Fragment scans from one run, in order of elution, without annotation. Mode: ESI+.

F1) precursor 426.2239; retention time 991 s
mass/charge;norm. int.
140.105;0.993
152.105;0.325
196.056;0.541
251.187;0.501
267.146;0.287
285.041;0.237
297.117;0.545
311.113;0.248
367.104;0.337
385.105;1.000

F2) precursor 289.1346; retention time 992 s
mass/charge;norm. int.
140.048;0.094
167.059;0.074
197.074;0.042
243.095;0.089
255.087;0.078
256.099;0.174
269.111;0.139
270.129;0.040
271.123;1.000
289.133;0.204

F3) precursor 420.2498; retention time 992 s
mass/charge;norm. int.
86.101;0.039
96.049;0.082
150.985;0.038
185.098;0.043
192.088;0.072
277.191;0.502
305.177;0.164
325.215;0.056
374.158;0.121
420.246;1.000

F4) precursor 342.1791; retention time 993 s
mass/charge;norm. int.
91.053;0.225
93.074;0.303
250.052;0.994
253.157;1.000
296.090;0.270

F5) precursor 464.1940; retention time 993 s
mass/charge;norm. int.
185.062;0.121
187.090;0.064
204.076;0.161
212.133;0.055
231.040;0.057
231.061;0.107
245.080;0.088
263.094;1.000
279.139;0.063
464.193;0.182

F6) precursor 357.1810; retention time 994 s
mass/charge;norm. int.
87.050;0.134
91.053;0.126
129.072;0.151
130.079;0.176
144.105;0.159
145.000;0.213
175.078;0.263
233.086;0.287
339.093;0.122
357.183;1.000

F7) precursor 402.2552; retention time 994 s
mass/charge;norm. int.
86.098;1.000
120.082;0.331
160.136;0.477
166.087;0.324
171.106;0.263
199.093;0.284
282.126;0.254
356.170;0.475
384.269;0.296
384.323;0.394

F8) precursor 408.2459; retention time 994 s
mass/charge;norm. int.
116.072;0.083
152.112;0.238
154.084;0.201
196.095;0.518
205.094;0.099
249.119;0.073
263.174;0.100
295.124;0.132
295.157;1.000
309.179;0.729

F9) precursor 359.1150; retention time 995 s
mass/charge;norm. int.
168.050;0.122
196.042;0.125
200.070;0.119
213.053;0.157
241.051;0.160
255.062;0.270
256.070;0.360
277.101;0.125
298.084;0.170
299.090;1.000

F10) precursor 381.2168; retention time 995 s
mass/charge;norm. int.
55.059;0.326
110.070;0.307
117.066;0.317
222.116;0.818
232.113;0.334
250.120;0.463
289.161;0.249
335.109;0.536
363.215;0.279
381.215;1.000

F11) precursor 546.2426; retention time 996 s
mass/charge;norm. int.
144.080;0.134
173.061;0.146
214.128;0.489
263.145;0.361
268.160;0.365
315.122;0.099
344.123;0.207
344.146;0.103
372.132;0.322
398.198;1.000

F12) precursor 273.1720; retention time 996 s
mass/charge;norm. int.
56.968;0.488
81.069;0.388
86.099;1.000
95.048;0.525
114.092;0.921
141.122;0.768
154.065;0.402
179.079;0.433
185.093;0.440
237.146;0.830

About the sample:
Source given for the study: vinegar
Acquired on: Agilent 5977B,  TripleTOF5600
Material: commercial vinegar
Title: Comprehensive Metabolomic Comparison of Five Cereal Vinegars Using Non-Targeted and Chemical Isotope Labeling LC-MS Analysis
